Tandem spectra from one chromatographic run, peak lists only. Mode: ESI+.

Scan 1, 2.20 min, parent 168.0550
vs (above 70% of base peak): 168.055 | m (10-30%): 148.057, 139.053, 126.045 | w (below 10%): 163.029, 154.058, 146.040, 113.037, 102.971, 84.959

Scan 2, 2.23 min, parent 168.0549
vs (above 70% of base peak): 168.056 | m (10-30%): 148.059 | w (below 10%): 163.016, 155.073, 152.006, 139.051, 135.048, 126.059, 102.969, 84.959

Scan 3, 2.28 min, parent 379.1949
vs (above 70% of base peak): 379.193 | m (10-30%): 377.191, 357.680, 324.016, 303.144, 267.023, 231.088, 216.088, 119.087, 116.069

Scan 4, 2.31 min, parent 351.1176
vs (above 70% of base peak): 351.117 | s (30-70%): 349.185, 349.149 | m (10-30%): 331.139, 261.130, 249.087, 189.047 | w (below 10%): 245.939, 235.056, 234.023

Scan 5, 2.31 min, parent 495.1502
vs (above 70% of base peak): 495.146 | m (10-30%): 375.199 | w (below 10%): 493.282, 493.206, 476.662, 287.138, 262.956, 227.061, 148.036, 134.112

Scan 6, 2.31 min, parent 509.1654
vs (above 70% of base peak): 509.164 | m (10-30%): 507.148, 367.049, 351.118, 313.098 | w (below 10%): 495.236, 352.163, 327.209, 243.121, 148.080

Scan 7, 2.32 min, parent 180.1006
vs (above 70% of base peak): 180.099 | w (below 10%): 177.082, 167.119, 164.070, 146.063, 136.111, 134.129, 132.958, 111.972

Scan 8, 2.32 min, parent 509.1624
vs (above 70% of base peak): 509.165 | m (10-30%): 506.152, 489.195, 430.195, 314.097 | w (below 10%): 459.091, 453.205, 361.180, 212.072, 195.038

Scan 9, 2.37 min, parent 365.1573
vs (above 70% of base peak): 365.158, 363.162 | w (below 10%): 363.088, 306.166, 305.158, 233.067, 204.120, 182.083

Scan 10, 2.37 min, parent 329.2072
vs (above 70% of base peak): 327.202, 133.086, 89.060 | s (30-70%): 177.112 | w (below 10%): 283.176, 239.148, 221.139, 134.089, 107.070, 90.063

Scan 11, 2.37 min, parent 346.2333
vs (above 70% of base peak): 327.202 | s (30-70%): 133.086, 89.059 | m (10-30%): 328.205, 177.113 | w (below 10%): 344.228, 329.208, 283.176, 221.140, 134.090

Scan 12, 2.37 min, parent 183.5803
vs (above 70% of base peak): 161.066 | m (10-30%): 181.039, 163.028, 148.056, 139.052, 126.045 | w (below 10%): 159.969, 145.018, 135.051, 97.970

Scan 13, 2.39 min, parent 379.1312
vs (above 70% of base peak): 379.131 | m (10-30%): 377.141 | w (below 10%): 321.126, 319.142, 292.063, 277.094, 261.131, 251.084, 249.038, 207.051

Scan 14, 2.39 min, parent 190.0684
vs (above 70% of base peak): 190.068 | m (10-30%): 161.065 | w (below 10%): 179.001, 176.092, 168.051, 167.980, 148.055, 147.034, 139.052, 126.045

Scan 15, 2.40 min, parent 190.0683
vs (above 70% of base peak): 190.068 | s (30-70%): 161.066 | m (10-30%): 139.053 | w (below 10%): 168.054, 163.034, 155.050, 148.058, 147.041, 135.052, 126.044

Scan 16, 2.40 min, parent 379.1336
vs (above 70% of base peak): 377.143 | s (30-70%): 379.133 | m (10-30%): 319.138 | w (below 10%): 320.136, 296.107, 277.095, 261.133, 251.079, 233.069, 207.053

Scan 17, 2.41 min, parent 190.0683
vs (above 70% of base peak): 190.068 | s (30-70%): 161.066 | m (10-30%): 139.052 | w (below 10%): 163.029, 161.009, 157.023, 148.054, 140.982, 138.053, 126.044

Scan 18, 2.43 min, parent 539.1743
vs (above 70% of base peak): 539.174 | w (below 10%): 437.229, 419.236, 411.872, 409.105, 381.808, 227.028, 215.106, 193.026, 165.129

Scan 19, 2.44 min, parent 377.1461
vs (above 70% of base peak): 377.142 | w (below 10%): 373.129, 372.783, 359.115, 330.138, 319.136, 261.132, 227.181, 200.024, 182.084

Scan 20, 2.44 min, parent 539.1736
vs (above 70% of base peak): 539.172 | m (10-30%): 419.222 | w (below 10%): 308.180, 233.089, 226.114, 220.077, 207.012, 205.127, 193.118, 165.065

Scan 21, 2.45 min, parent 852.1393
vs (above 70% of base peak): 231.112 | s (30-70%): 622.028, 158.097 | m (10-30%): 623.044, 232.117, 214.089 | w (below 10%): 686.255, 637.860, 558.023, 116.062

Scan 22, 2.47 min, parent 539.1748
vs (above 70% of base peak): 539.177 | m (10-30%): 419.231 | w (below 10%): 537.272, 439.231, 420.223, 331.177, 274.137, 254.049, 240.049, 207.144

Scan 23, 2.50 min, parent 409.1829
vs (above 70% of base peak): 409.183 | m (10-30%): 407.189 | w (below 10%): 385.970, 378.005, 364.237, 346.167, 330.121, 316.009, 214.106, 168.114

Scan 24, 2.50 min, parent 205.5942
vs (above 70% of base peak): 183.078, 161.066 | m (10-30%): 189.045, 181.044, 163.027, 148.057, 145.017, 139.051 | w (below 10%): 174.073, 126.043

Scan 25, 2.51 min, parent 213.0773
vs (above 70% of base peak): 213.077 | s (30-70%): 191.068, 147.038 | m (10-30%): 205.020, 204.071, 182.054, 178.999, 177.132, 176.983, 160.046

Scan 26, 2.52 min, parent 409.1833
vs (above 70% of base peak): 407.189 | s (30-70%): 409.184 | m (10-30%): 349.184 | w (below 10%): 350.190, 205.092

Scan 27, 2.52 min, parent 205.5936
vs (above 70% of base peak): 183.079, 161.066 | m (10-30%): 189.042, 181.040, 163.029, 139.052, 126.043 | w (below 10%): 174.075, 152.061, 148.057

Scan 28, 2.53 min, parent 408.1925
vs (above 70% of base peak): 408.193 | s (30-70%): 349.185 | w (below 10%): 350.188

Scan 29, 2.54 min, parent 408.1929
vs (above 70% of base peak): 408.192 | s (30-70%): 349.184 | m (10-30%): 350.186

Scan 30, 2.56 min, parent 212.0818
vs (above 70% of base peak): 212.079 | s (30-70%): 183.078, 161.067 | m (10-30%): 174.074, 139.051, 83.965 | w (below 10%): 150.129, 150.092, 147.050, 147.001

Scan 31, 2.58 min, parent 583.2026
vs (above 70% of base peak): 583.202 | m (10-30%): 463.258 | w (below 10%): 580.257, 558.008, 481.268, 426.050, 322.139, 313.164, 275.124, 95.086

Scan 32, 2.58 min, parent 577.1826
vs (above 70% of base peak): 481.262 | s (30-70%): 272.162 | m (10-30%): 577.181, 482.268 | w (below 10%): 575.191, 388.239, 346.028, 234.923, 141.059, 139.041

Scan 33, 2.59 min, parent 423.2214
vs (above 70% of base peak): 421.167 | s (30-70%): 423.220 | m (10-30%): 363.161 | w (below 10%): 419.239, 364.163, 353.117, 323.103, 305.158, 124.077, 88.041

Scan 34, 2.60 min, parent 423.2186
vs (above 70% of base peak): 423.221 | s (30-70%): 421.168 | w (below 10%): 421.228, 359.119, 299.124, 285.122, 284.167, 281.108, 172.008, 136.075

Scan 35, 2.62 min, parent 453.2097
vs (above 70% of base peak): 453.210 | m (10-30%): 451.213 | w (below 10%): 438.850, 407.195, 405.221, 313.211, 233.826, 233.071, 227.111, 198.135

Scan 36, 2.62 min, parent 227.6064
vs (above 70% of base peak): 205.093 | s (30-70%): 207.055, 183.078, 163.027, 161.065 | m (10-30%): 206.096, 189.042, 181.039, 145.019, 139.054

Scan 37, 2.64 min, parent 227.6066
vs (above 70% of base peak): 205.092 | s (30-70%): 207.055, 183.078, 163.030 | m (10-30%): 189.044, 181.040, 161.064, 139.050 | w (below 10%): 174.071, 148.058

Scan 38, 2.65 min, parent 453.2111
vs (above 70% of base peak): 451.215 | m (10-30%): 453.213, 393.209 | w (below 10%): 394.212

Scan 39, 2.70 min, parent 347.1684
vs (above 70% of base peak): 347.169 | m (10-30%): 345.209, 345.150, 305.101 | w (below 10%): 310.183, 213.992, 212.093, 211.133, 187.142, 129.070

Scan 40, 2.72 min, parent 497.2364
vs (above 70% of base peak): 497.235 | m (10-30%): 495.240 | w (below 10%): 407.110, 291.140, 265.107, 251.127, 248.071, 233.071, 197.131, 169.072

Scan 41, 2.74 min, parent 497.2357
vs (above 70% of base peak): 495.241 | s (30-70%): 497.237 | m (10-30%): 437.238 | w (below 10%): 439.242, 438.236, 265.107

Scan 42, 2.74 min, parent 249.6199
vs (above 70% of base peak): 227.106 | s (30-70%): 207.053, 205.092, 161.065 | m (10-30%): 233.072, 189.043, 183.078, 181.038, 163.026, 145.017

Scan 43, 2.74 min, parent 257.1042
vs (above 70% of base peak): 257.105 | s (30-70%): 204.073, 147.038 | m (10-30%): 249.045, 222.020, 205.094, 182.060, 178.998, 160.048, 138.031

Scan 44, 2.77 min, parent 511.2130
vs (above 70% of base peak): 509.220 | s (30-70%): 511.215 | m (10-30%): 451.214 | w (below 10%): 509.097, 492.233, 491.255, 452.222, 393.207, 265.079, 261.133

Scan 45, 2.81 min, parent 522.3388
vs (above 70% of base peak): 520.333, 503.306 | s (30-70%): 133.086, 89.059 | m (10-30%): 504.309, 177.112 | w (below 10%): 522.339, 505.312, 271.132, 221.139

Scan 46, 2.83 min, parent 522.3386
vs (above 70% of base peak): 520.333, 503.306 | s (30-70%): 133.086, 89.059 | m (10-30%): 504.310, 177.112 | w (below 10%): 522.338, 505.313, 271.131, 221.139

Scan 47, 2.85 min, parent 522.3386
vs (above 70% of base peak): 520.333, 503.306 | s (30-70%): 133.086, 89.059 | m (10-30%): 504.310, 177.113 | w (below 10%): 522.340, 505.313, 221.139, 87.044

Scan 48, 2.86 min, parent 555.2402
vs (above 70% of base peak): 553.248 | s (30-70%): 555.238 | m (10-30%): 495.245 | w (below 10%): 502.104, 497.244, 477.236, 439.157, 437.244, 325.153, 251.077

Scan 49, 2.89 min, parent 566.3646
vs (above 70% of base peak): 564.359 | s (30-70%): 547.332, 133.086, 89.059 | m (10-30%): 548.337, 177.113 | w (below 10%): 566.363, 549.341, 221.138, 87.044

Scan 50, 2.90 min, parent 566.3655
vs (above 70% of base peak): 564.359 | s (30-70%): 547.332, 133.086, 89.060 | m (10-30%): 548.336, 177.113 | w (below 10%): 566.366, 549.339, 221.139, 87.043

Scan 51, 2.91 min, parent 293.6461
vs (above 70% of base peak): 271.132, 251.079 | s (30-70%): 249.117, 207.054, 163.028 | m (10-30%): 277.096, 233.070, 196.085, 189.046, 181.039

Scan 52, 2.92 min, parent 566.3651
vs (above 70% of base peak): 564.360 | s (30-70%): 547.332, 133.086, 89.060 | m (10-30%): 548.336, 177.112 | w (below 10%): 566.366, 549.339, 265.166, 221.139

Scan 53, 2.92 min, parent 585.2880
vs (above 70% of base peak): 583.293 | s (30-70%): 585.291 | m (10-30%): 525.288 | w (below 10%): 526.292

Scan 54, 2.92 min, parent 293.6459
vs (above 70% of base peak): 271.131 | s (30-70%): 277.098, 251.081, 249.119, 207.053, 163.028 | m (10-30%): 218.101, 205.092, 196.082, 189.044

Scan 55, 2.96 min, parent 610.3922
vs (above 70% of base peak): 608.385 | s (30-70%): 591.360 | m (10-30%): 592.364, 177.113, 133.086, 89.060 | w (below 10%): 610.393, 593.364, 221.138, 87.044

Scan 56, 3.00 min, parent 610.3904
vs (above 70% of base peak): 608.384 | s (30-70%): 591.358 | m (10-30%): 592.363, 177.113, 133.086, 89.060 | w (below 10%): 610.391, 593.366, 221.138, 134.090

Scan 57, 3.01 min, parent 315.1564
vs (above 70% of base peak): 315.158 | m (10-30%): 293.146 | w (below 10%): 278.099, 262.126, 251.082, 233.066, 207.054, 183.084, 166.091, 163.027

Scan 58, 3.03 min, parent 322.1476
vs (above 70% of base peak): 164.071 | s (30-70%): 182.080, 136.072 | m (10-30%): 305.162, 271.128, 251.086, 221.072, 196.084, 168.056, 122.059

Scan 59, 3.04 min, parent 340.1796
vs (above 70% of base peak): 340.179 | w (below 10%): 338.173, 330.180, 329.687, 210.120, 166.088, 144.076, 133.086, 91.066, 89.059

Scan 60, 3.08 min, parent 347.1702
vs (above 70% of base peak): 347.168 | w (below 10%): 345.163, 272.138, 249.036, 211.157, 206.094, 164.074, 160.048, 147.038, 133.087

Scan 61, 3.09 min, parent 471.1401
vs (above 70% of base peak): 471.142, 453.129 | m (10-30%): 469.189, 454.130, 441.138, 409.142, 333.100, 323.108, 265.090, 221.076

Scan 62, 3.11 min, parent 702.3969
vs (above 70% of base peak): 701.394 | s (30-70%): 702.397

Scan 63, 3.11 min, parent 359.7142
vs (above 70% of base peak): 166.090, 133.086, 89.059 | s (30-70%): 351.201, 232.131, 210.117, 188.103, 177.112, 144.078 | m (10-30%): 337.173

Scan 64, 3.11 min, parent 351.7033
vs (above 70% of base peak): 133.086, 89.060 | s (30-70%): 188.104, 177.113, 166.090, 144.078 | m (10-30%): 221.137, 210.118 | w (below 10%): 351.701, 232.130

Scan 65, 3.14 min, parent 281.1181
vs (above 70% of base peak): 281.117 | m (10-30%): 264.118, 263.108, 243.031, 187.080, 161.062, 107.046, 84.080 | w (below 10%): 242.010, 196.062

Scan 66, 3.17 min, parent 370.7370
vs (above 70% of base peak): 133.086, 89.059 | s (30-70%): 177.112 | m (10-30%): 362.224, 221.139, 199.127, 188.102, 166.090, 155.100, 144.077

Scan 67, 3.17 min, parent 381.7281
vs (above 70% of base peak): 133.086, 89.059 | s (30-70%): 373.215, 232.129, 188.104, 177.112, 166.091, 144.078 | m (10-30%): 373.714, 210.117

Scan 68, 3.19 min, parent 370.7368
vs (above 70% of base peak): 133.086, 89.059 | s (30-70%): 221.139, 177.113 | m (10-30%): 362.226, 199.124, 188.103, 166.091, 155.100, 144.077

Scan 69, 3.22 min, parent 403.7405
vs (above 70% of base peak): 395.226, 188.104, 166.090, 133.085, 89.060 | s (30-70%): 210.117, 177.112, 144.077 | m (10-30%): 254.144, 232.129

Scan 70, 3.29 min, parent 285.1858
vs (above 70% of base peak): 285.188 | m (10-30%): 251.167, 240.185, 239.176, 229.120, 183.118, 169.103, 145.100, 124.073, 119.084

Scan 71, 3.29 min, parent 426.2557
vs (above 70% of base peak): 133.086, 89.059 | s (30-70%): 417.240, 210.117, 188.105, 177.113, 166.092 | m (10-30%): 417.744, 232.129, 144.078

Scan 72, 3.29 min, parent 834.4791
vs (above 70% of base peak): 834.479 | w (below 10%): 832.460, 831.447, 830.515, 287.148, 213.127, 211.115, 199.097, 177.110, 133.085

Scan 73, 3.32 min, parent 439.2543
vs (above 70% of base peak): 133.086, 89.059 | s (30-70%): 188.104, 177.112, 166.090 | m (10-30%): 232.131, 221.139, 210.120, 155.099, 144.079

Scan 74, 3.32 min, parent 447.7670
vs (above 70% of base peak): 133.086, 89.059 | s (30-70%): 439.253, 177.112, 166.091 | m (10-30%): 439.755, 232.130, 210.117, 188.104, 144.079

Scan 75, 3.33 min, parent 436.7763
vs (above 70% of base peak): 133.086, 89.060 | s (30-70%): 221.139, 177.114 | m (10-30%): 435.223, 232.131, 199.124, 188.103, 155.098, 144.078

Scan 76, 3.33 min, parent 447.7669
vs (above 70% of base peak): 133.086, 89.059 | s (30-70%): 439.753, 439.254, 188.104, 177.111, 166.090, 144.078 | m (10-30%): 232.128, 210.119

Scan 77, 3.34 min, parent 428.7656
vs (above 70% of base peak): 133.086, 89.060 | s (30-70%): 177.112 | m (10-30%): 221.139, 199.126, 155.098, 124.081, 102.068, 80.055 | w (below 10%): 243.152

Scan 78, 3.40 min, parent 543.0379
vs (above 70% of base peak): 355.970 | s (30-70%): 543.045, 357.967, 311.998, 293.991 | m (10-30%): 358.970, 356.977, 313.995, 268.012, 266.009

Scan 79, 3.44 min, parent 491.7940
vs (above 70% of base peak): 133.086, 89.059 | s (30-70%): 177.114 | m (10-30%): 483.274, 221.140, 210.117, 155.100, 144.079, 124.083, 87.043

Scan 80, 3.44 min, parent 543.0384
vs (above 70% of base peak): 355.972 | s (30-70%): 357.968, 356.974 | m (10-30%): 543.036, 358.972, 313.997, 311.997, 295.984, 293.989, 266.011

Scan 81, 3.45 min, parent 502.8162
vs (above 70% of base peak): 133.086, 89.060 | s (30-70%): 221.140, 188.105, 177.113, 166.091 | m (10-30%): 501.260, 232.131, 155.100, 144.077

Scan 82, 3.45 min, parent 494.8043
vs (above 70% of base peak): 177.113, 133.086, 89.059 | s (30-70%): 221.139 | m (10-30%): 243.151, 199.127, 155.100, 124.080, 102.067, 80.055

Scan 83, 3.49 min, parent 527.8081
vs (above 70% of base peak): 133.086, 89.059 | s (30-70%): 210.119, 188.106, 177.112 | m (10-30%): 232.128, 221.140, 199.125, 166.091, 144.077

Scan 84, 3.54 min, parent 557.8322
vs (above 70% of base peak): 557.826, 177.113, 89.059 | s (30-70%): 549.823, 549.320, 254.144, 210.117, 188.098, 166.089, 133.086

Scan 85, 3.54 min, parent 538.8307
vs (above 70% of base peak): 133.086, 89.059 | s (30-70%): 177.113 | m (10-30%): 265.168, 243.158, 221.141, 199.127, 155.099, 124.080 | w (below 10%): 102.067

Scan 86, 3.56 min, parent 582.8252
vs (above 70% of base peak): 582.824 | s (30-70%): 579.846 | m (10-30%): 580.846, 580.349, 571.331, 177.113, 133.086, 89.059 | w (below 10%): 572.337, 276.157

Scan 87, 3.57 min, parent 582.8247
vs (above 70% of base peak): 582.825 | s (30-70%): 579.842 | m (10-30%): 580.343, 571.833, 571.335, 254.141, 177.113, 133.087, 89.060 | w (below 10%): 232.131

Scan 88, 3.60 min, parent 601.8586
vs (above 70% of base peak): 601.858 | s (30-70%): 593.346, 133.086, 89.059 | m (10-30%): 599.378, 593.846, 591.369, 590.869, 221.140, 177.112

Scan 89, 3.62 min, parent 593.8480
vs (above 70% of base peak): 133.085 | s (30-70%): 210.119, 177.113, 144.079, 89.059 | m (10-30%): 276.158, 232.128, 221.136, 188.104, 87.043

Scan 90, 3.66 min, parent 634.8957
vs (above 70% of base peak): 133.085 | s (30-70%): 633.344, 177.112, 89.059 | m (10-30%): 634.888, 265.164, 243.149, 221.140, 210.118, 166.089

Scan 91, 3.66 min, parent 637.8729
vs (above 70% of base peak): 133.086, 89.060 | s (30-70%): 221.140, 177.113 | m (10-30%): 637.873, 634.895, 276.155, 232.130, 166.091, 144.078

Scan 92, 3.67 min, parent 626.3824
vs (above 70% of base peak): 623.033 | s (30-70%): 133.086 | m (10-30%): 624.035, 221.139, 177.113, 89.059 | w (below 10%): 623.868, 622.034, 243.151, 199.126

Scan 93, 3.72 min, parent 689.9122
vs (above 70% of base peak): 689.911 | s (30-70%): 133.085, 89.059 | m (10-30%): 687.944, 687.435, 681.904, 681.385, 678.929, 177.111, 144.078

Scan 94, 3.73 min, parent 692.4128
vs (above 70% of base peak): 689.912, 133.086, 89.059 | s (30-70%): 690.414, 177.111 | m (10-30%): 681.405, 287.177, 243.154, 199.124, 117.089

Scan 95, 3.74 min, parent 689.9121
vs (above 70% of base peak): 689.913, 177.113, 133.088 | s (30-70%): 221.142, 89.059 | m (10-30%): 681.903, 265.169, 155.099, 131.070, 87.043

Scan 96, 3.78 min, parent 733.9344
vs (above 70% of base peak): 177.112, 133.086 | s (30-70%): 733.934, 731.963, 731.462, 221.135, 89.061, 80.052 | m (10-30%): 722.940, 87.041

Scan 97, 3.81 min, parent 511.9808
vs (above 70% of base peak): 133.086, 89.060 | s (30-70%): 215.126, 177.112, 166.092 | m (10-30%): 221.140, 188.105, 144.078, 124.081, 80.055

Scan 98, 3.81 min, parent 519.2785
vs (above 70% of base peak): 519.277 | s (30-70%): 166.092, 133.085, 89.060 | m (10-30%): 254.149, 232.130, 221.138, 188.103, 177.111, 155.099

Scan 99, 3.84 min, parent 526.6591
vs (above 70% of base peak): 133.085, 89.060 | s (30-70%): 221.138, 177.112, 166.091, 155.098 | m (10-30%): 254.142, 146.093, 124.082, 90.062

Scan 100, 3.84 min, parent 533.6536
vs (above 70% of base peak): 133.085, 89.059 | s (30-70%): 188.104, 177.112, 155.099, 102.068 | m (10-30%): 254.146, 199.126, 166.089, 80.054

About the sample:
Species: Homo sapiens
Instrument: maXis impact HD
Run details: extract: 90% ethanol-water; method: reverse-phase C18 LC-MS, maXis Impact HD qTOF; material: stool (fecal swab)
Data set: American Gut Phase 1 - Metabolomics
MassIVE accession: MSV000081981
